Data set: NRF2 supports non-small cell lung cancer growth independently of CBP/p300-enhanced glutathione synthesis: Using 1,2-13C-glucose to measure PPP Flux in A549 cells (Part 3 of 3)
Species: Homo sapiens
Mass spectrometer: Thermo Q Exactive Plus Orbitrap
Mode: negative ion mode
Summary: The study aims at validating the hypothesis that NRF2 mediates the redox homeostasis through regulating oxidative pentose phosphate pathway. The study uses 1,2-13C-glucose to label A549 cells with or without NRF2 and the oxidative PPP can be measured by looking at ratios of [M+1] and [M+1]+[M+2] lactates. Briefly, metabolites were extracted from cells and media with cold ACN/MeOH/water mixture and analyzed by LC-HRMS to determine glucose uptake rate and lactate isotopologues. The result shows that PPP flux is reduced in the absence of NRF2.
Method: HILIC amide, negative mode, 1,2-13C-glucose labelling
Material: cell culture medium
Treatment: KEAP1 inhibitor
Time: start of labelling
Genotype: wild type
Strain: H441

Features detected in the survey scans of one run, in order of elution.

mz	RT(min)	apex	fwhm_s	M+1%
78.958	6.57	2.5e5	29	-
217.011	6.58	1.6e5	6	-
155.063	6.58	1.1e5	5	-
116.968	6.59	7.2e4	6	-
136.990	6.60	5.2e5	9	-
282.796	6.60	7.5e4	2	-
125.899	6.60	1.9e5	2	-
137.026	6.61	7.4e4	2	-
155.004	6.62	2.5e5	1	13
76.969	6.62	1.2e5	3	-
123.901	6.63	5.5e5	5	-
125.899	6.63	2.0e5	4	-
60.001	6.63	1.5e5	4	-
116.886	6.63	8.4e4	4	-
116.933	6.64	3.6e5	2	-
60.019	6.64	2.2e5	3	-
200.023	6.64	1.1e5	42	-
116.923	6.67	7.9e4	5	-
116.933	6.69	3.7e5	7	-
116.968	6.69	8.4e4	9	-
155.063	6.69	1.1e5	9	-
115.039	6.70	5.0e5	70	-
125.899	6.70	1.6e5	3	-
172.949	6.71	8.3e4	5	-
117.928	6.72	1.2e6	5	-
125.899	6.72	2.0e5	4	-
143.990	6.72	8.3e4	5	-
116.923	6.73	8.0e4	4	-
123.901	6.74	5.1e5	4	-
94.979	6.76	1.2e6	9	-
154.938	6.76	1.1e5	7	-
76.969	6.76	1.1e5	5	-
61.971	6.78	2.4e5	7	-
117.927	6.78	1.1e6	2	-
125.899	6.79	1.8e5	3	-
383.317	6.79	8.1e4	9	-
155.064	6.82	1.1e5	3	-
172.965	6.82	8.4e4	39	-
116.969	6.82	8.2e4	4	-
76.969	6.82	1.1e5	2	-
120.021	6.82	9.2e4	2	-
96.968	6.83	1.2e6	4	-
154.939	6.83	1.1e5	4	-
172.884	6.83	7.2e4	11	-
125.899	6.84	1.9e5	6	-
61.019	6.86	1.6e5	1	-
99.924	6.87	1.2e5	29	-
155.063	6.87	1.0e5	5	-
116.968	6.87	8.4e4	5	-
117.927	6.88	1.3e6	6	-
137.026	6.88	1.0e5	7	-
76.969	6.88	1.1e5	3	-
173.031	6.88	7.5e4	5	-
61.019	6.89	1.5e5	3	-
125.899	6.90	1.6e5	1	-
172.949	6.90	8.4e4	3	-
199.097	6.90	7.3e4	4	-
116.923	6.91	8.1e4	7	-
154.938	6.91	1.1e5	6	-
172.950	6.93	7.4e4	5	-
117.928	6.93	1.2e6	2	-
169.876	6.93	1.1e5	26	-
116.886	6.94	9.4e4	5	-
307.957	6.94	7.7e4	20	-
137.026	6.94	7.6e4	2	-
172.883	6.94	7.2e4	6	-
94.979	6.96	1.3e6	11	-
96.968	6.96	1.0e6	1	-
117.928	6.96	1.2e6	1	-
136.990	6.96	5.4e5	17	-
125.899	6.97	2.0e5	4	-
96.968	6.98	1.0e6	3	-
125.899	6.99	1.5e5	3	-
116.968	6.99	9.0e4	10	-
116.933	7.00	4.0e5	16	-
142.019	7.00	2.8e5	4	-
76.969	7.00	1.2e5	6	-
173.031	7.00	8.0e4	5	-
117.927	7.01	1.2e6	3	-
172.949	7.01	9.0e4	6	-
383.317	7.01	9.2e4	2	-
282.545	7.01	7.4e4	4	-
154.994	7.02	1.4e5	35	-
116.923	7.02	7.9e4	1	-
154.940	7.03	1.1e5	2	-
135.944	7.04	1.1e6	61	-
96.968	7.05	1.0e6	4	-
155.063	7.05	1.1e5	10	-
172.950	7.05	7.6e4	4	-
125.899	7.05	1.8e5	3	-
117.927	7.06	1.2e6	3	-
135.944	7.06	1.0e6	2	-
142.016	7.06	1.1e5	4	-
173.030	7.06	7.6e4	4	-
60.019	7.06	2.4e5	2	-
125.899	7.06	1.5e5	3	-
76.969	7.07	1.2e5	5	-
137.026	7.07	9.3e4	14	-
99.924	7.09	1.1e5	12	-
165.021	7.09	7.5e4	71	-
201.076	7.10	7.8e4	5	-
117.927	7.10	1.3e6	7	-
125.899	7.10	1.5e5	3	-
154.938	7.10	1.2e5	8	-
96.968	7.11	9.4e5	3	-
217.011	7.11	1.2e5	10	-
116.923	7.11	7.2e4	3	-
137.939	7.12	4.7e5	86	-
172.949	7.12	8.3e4	6	-
116.923	7.12	7.3e4	2	-
61.019	7.14	1.4e5	1	-
96.968	7.14	9.4e5	3	-
125.899	7.15	1.8e5	3	17
116.886	7.15	9.0e4	8	-
76.969	7.16	1.1e5	4	-
172.884	7.16	7.6e4	8	-
279.000	7.16	9.1e4	6	-
116.923	7.18	7.8e4	4	-
94.979	7.18	1.3e6	3	-
117.928	7.20	1.3e6	2	-
173.031	7.20	8.0e4	4	-
134.046	7.20	5.7e5	40	-
125.899	7.20	1.9e5	6	-
99.924	7.20	1.2e5	10	-
96.968	7.21	9.6e5	4	-
136.990	7.21	5.2e5	20	-
155.063	7.21	1.1e5	5	-
116.968	7.21	8.6e4	5	-
76.969	7.22	1.3e5	1	-
142.019	7.22	2.5e5	3	-
172.949	7.22	8.6e4	8	-
116.923	7.22	8.5e4	3	-
137.026	7.23	8.9e4	2	-
154.938	7.23	1.1e5	3	-
116.886	7.23	9.4e4	4	-
172.883	7.23	7.6e4	4	-
116.933	7.24	3.7e5	14	-
76.969	7.25	1.3e5	4	-
154.939	7.26	1.0e5	1	-
125.899	7.26	1.8e5	3	-
243.033	7.27	1.2e5	3	-
123.901	7.27	5.2e5	38	-
142.019	7.28	2.7e5	3	-
116.923	7.28	8.6e4	7	-
154.994	7.28	1.5e5	20	-
116.968	7.29	9.4e4	7	-
173.031	7.29	8.0e4	3	-
172.949	7.29	7.7e4	3	-
116.933	7.29	3.6e5	2	-
125.899	7.29	1.8e5	2	-
154.940	7.30	9.5e4	2	-
117.928	7.31	1.2e6	2	-
137.026	7.31	8.3e4	3	-
142.019	7.32	2.8e5	3	-
76.969	7.32	1.2e5	2	-
155.063	7.32	1.2e5	7	-
217.011	7.33	1.3e5	12	-
172.950	7.33	8.2e4	5	-
173.030	7.33	7.5e4	4	-
96.968	7.33	8.3e5	2	-
117.928	7.33	1.1e6	2	-
96.968	7.35	8.7e5	3	-
125.899	7.35	1.8e5	3	-
135.944	7.35	1.2e6	32	-
172.884	7.35	7.9e4	4	-
116.886	7.36	9.6e4	3	-
154.938	7.36	1.2e5	4	-
116.933	7.37	3.9e5	5	-
125.899	7.37	1.6e5	2	-
154.993	7.37	1.5e5	12	-
116.923	7.37	8.5e4	3	-
137.026	7.38	7.6e4	2	-
96.968	7.40	7.6e5	3	-
76.969	7.40	1.3e5	2	-
125.899	7.40	2.2e5	2	-
155.064	7.40	1.1e5	3	-
116.969	7.40	9.7e4	3	-
173.031	7.40	7.3e4	3	-
154.994	7.42	1.5e5	14	-
116.923	7.42	8.7e4	5	-
154.940	7.43	1.1e5	4	-
137.026	7.43	8.7e4	4	-
217.011	7.43	1.5e5	10	-
169.876	7.43	1.0e5	15	-
125.899	7.44	1.5e5	2	-
116.933	7.44	3.7e5	1	-
96.968	7.44	8.0e5	1	-
134.046	7.45	6.2e5	21	-
116.968	7.45	9.7e4	5	-
142.019	7.46	2.8e5	8	-
155.063	7.46	1.1e5	5	-
116.933	7.46	4.0e5	4	-
173.031	7.47	7.2e4	5	-
172.950	7.48	8.3e4	7	-
142.019	7.48	2.3e5	2	-
125.899	7.48	1.9e5	3	-
154.938	7.50	1.2e5	5	-
116.886	7.50	1.0e5	5	-
94.979	7.50	1.3e6	1	3
172.883	7.50	7.8e4	5	-
